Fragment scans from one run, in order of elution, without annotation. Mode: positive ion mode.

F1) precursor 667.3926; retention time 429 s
**s, over 30%** 667.400
**m, 5 to 30%** 439.231
**w, up to 5%** 133.086 / 184.074 / 189.109 / 201.110 / 257.179 / 297.166 / 353.196 / 393.221 / 425.215 / 440.229 / 465.242 / 467.258 / 479.265 / 507.294 / 511.276 / 665.382

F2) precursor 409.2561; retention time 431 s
**s, over 30%** 184.073 / 199.170 / 211.093 / 409.258
**m, 5 to 30%** 200.173 / 229.145 / 262.257 / 264.268
**w, up to 5%** 125.002 / 125.098 / 141.130 / 176.979 / 185.078 / 239.174 / 251.128 / 407.234

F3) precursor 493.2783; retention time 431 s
**s, over 30%** 493.279
**m, 5 to 30%** 184.073
**w, up to 5%** 104.106 / 125.001 / 491.267

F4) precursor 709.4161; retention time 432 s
**s, over 30%** 709.415
**w, up to 5%** 133.087 / 177.114 / 189.110 / 191.126 / 229.143 / 257.176 / 425.219 / 453.247 / 467.259 / 521.315 / 707.398

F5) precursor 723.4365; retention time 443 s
**s, over 30%** 723.436
**w, up to 5%** 189.114 / 257.178 / 258.179 / 428.274 / 429.282 / 467.267 / 535.329

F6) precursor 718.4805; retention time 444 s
**s, over 30%** 189.114 / 257.177 / 427.273 / 513.347 / 683.442
**m, 5 to 30%** 125.097 / 153.092 / 171.103 / 184.075 / 221.155 / 239.166 / 258.181 / 409.265 / 428.275 / 514.351 / 684.451
**w, up to 5%** 190.116

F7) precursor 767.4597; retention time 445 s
**s, over 30%** 767.459
**w, up to 5%** 453.247 / 467.264 / 493.280 / 539.323 / 579.355 / 765.447

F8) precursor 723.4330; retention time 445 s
**s, over 30%** 723.433
**w, up to 5%** 153.093 / 184.073 / 189.113 / 229.145 / 239.164 / 243.163 / 257.176 / 258.186 / 297.204 / 413.253 / 427.273 / 467.265 / 468.265 / 495.296 / 507.293 / 535.330 / 721.419

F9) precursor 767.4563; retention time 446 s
**s, over 30%** 767.457
**w, up to 5%** 453.245 / 467.261 / 493.280 / 525.303 / 539.320 / 540.321 / 553.335 / 579.353 / 765.448

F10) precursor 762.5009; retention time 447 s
**s, over 30%** 189.111 / 215.129 / 229.143 / 257.176 / 427.269 / 471.296 / 513.343 / 727.464
**m, 5 to 30%** 184.074 / 239.165 / 243.162 / 301.201 / 315.217 / 343.250 / 413.253 / 472.298 / 499.329 / 728.466

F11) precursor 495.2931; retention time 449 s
**s, over 30%** 495.294
**m, 5 to 30%** 184.074
**w, up to 5%** 104.107 / 124.999 / 125.096 / 185.078 / 203.132 / 225.113 / 258.105 / 271.190 / 293.173 / 313.270 / 478.324

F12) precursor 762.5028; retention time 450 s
**s, over 30%** 189.114 / 257.176 / 343.248 / 471.295 / 513.345
**m, 5 to 30%** 171.100 / 184.074 / 215.129 / 239.164 / 258.178 / 344.255 / 385.227 / 427.270 / 472.300 / 514.344 / 641.391 / 727.467 / 728.471

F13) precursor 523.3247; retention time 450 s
**s, over 30%** 184.073 / 523.325
**m, 5 to 30%** 104.105 / 185.076
**w, up to 5%** 341.307

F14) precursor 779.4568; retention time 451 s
**s, over 30%** 779.458
**m, 5 to 30%** 184.073
**w, up to 5%** 89.060 / 133.085 / 147.100 / 177.115 / 189.113 / 191.131 / 229.149 / 257.174 / 258.179 / 399.233 / 465.251 / 503.307 / 551.323 / 553.324 / 591.355 / 777.443

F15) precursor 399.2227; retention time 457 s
**s, over 30%** 189.111 / 227.060 / 229.146 / 245.070 / 263.080 / 313.133 / 331.143
**m, 5 to 30%** 125.094 / 133.105 / 171.029 / 171.099 / 184.071 / 189.044 / 257.177 / 264.086 / 264.269 / 303.116 / 304.117

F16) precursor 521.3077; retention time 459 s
**s, over 30%** 521.310
**m, 5 to 30%** 184.073
**w, up to 5%** 104.108 / 125.000 / 185.072 / 339.288 / 371.300 / 502.340

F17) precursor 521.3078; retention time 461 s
**s, over 30%** 184.074 / 521.308
**m, 5 to 30%** 104.107 / 125.000
**w, up to 5%** 241.026

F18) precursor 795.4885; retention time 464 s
**s, over 30%** 795.496
**w, up to 5%** 184.075 / 257.176 / 539.320 / 793.480

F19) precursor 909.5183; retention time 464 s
**s, over 30%** 909.512
**w, up to 5%** 133.084 / 147.106 / 184.080 / 191.124 / 199.099 / 257.175 / 282.986 / 283.996 / 425.200 / 653.351 / 657.400 / 681.384 / 682.390 / 723.419 / 763.464 / 764.467 / 907.499

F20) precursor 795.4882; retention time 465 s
**s, over 30%** 795.488
**w, up to 5%** 793.473

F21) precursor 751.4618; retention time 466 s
**s, over 30%** 751.461
**w, up to 5%** 133.086 / 184.073 / 184.952 / 189.112 / 257.176 / 313.273 / 495.295

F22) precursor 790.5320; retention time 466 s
**s, over 30%** 184.073 / 189.112 / 243.160 / 257.175 / 343.246 / 413.253 / 427.267 / 499.326 / 513.342 / 755.496
**m, 5 to 30%** 175.097 / 239.165 / 329.232 / 500.330 / 514.343 / 669.424 / 670.424 / 756.498

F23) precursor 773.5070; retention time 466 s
**s, over 30%** 189.113 / 243.160 / 257.175 / 343.247 / 413.254 / 427.270 / 499.326 / 513.343 / 755.493
**m, 5 to 30%** 125.096 / 157.086 / 171.103 / 175.096 / 221.154 / 239.164 / 500.331 / 669.424 / 756.501

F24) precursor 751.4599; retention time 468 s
**s, over 30%** 751.461
**w, up to 5%** 133.087 / 181.953 / 184.075 / 184.951 / 186.947 / 189.113 / 202.961 / 257.175 / 313.273 / 387.209 / 405.212 / 423.179 / 423.279 / 441.290 / 495.295 / 563.351 / 749.440

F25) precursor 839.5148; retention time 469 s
**s, over 30%** 839.515
**m, 5 to 30%** 184.073 / 553.335 / 837.496
**w, up to 5%** 133.084 / 189.114 / 229.140 / 315.217 / 467.269 / 525.306 / 526.296 / 526.326 / 554.348 / 565.338 / 566.351 / 593.365 / 781.466 / 837.401

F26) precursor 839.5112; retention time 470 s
**s, over 30%** 839.514
**m, 5 to 30%** 184.073 / 837.499
**w, up to 5%** 89.059 / 133.084 / 147.103 / 161.113 / 177.112 / 230.145 / 337.198 / 525.300 / 553.336 / 554.338 / 565.328 / 566.350 / 593.361 / 594.350 / 652.598

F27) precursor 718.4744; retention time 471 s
**s, over 30%** 184.072 / 189.111 / 203.126 / 239.167 / 243.159 / 257.174 / 271.192 / 413.251 / 427.271 / 499.330
**m, 5 to 30%** 171.101 / 175.097 / 258.178 / 272.194 / 395.241 / 441.284 / 513.345 / 683.443

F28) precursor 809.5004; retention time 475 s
**s, over 30%** 809.502
**w, up to 5%** 184.073

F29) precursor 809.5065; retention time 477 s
**s, over 30%** 809.497
**w, up to 5%** 184.072

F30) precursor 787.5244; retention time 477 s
**s, over 30%** 184.073 / 189.112 / 257.175 / 343.246 / 427.268 / 513.341 / 769.509
**m, 5 to 30%** 125.095 / 171.101 / 221.153 / 239.164 / 258.178 / 344.252 / 409.257 / 428.273 / 514.346 / 683.436 / 770.512

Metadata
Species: Homo sapiens
Acquired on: maXis
Material: plasma
Dataset: S aureus infection biomarkers
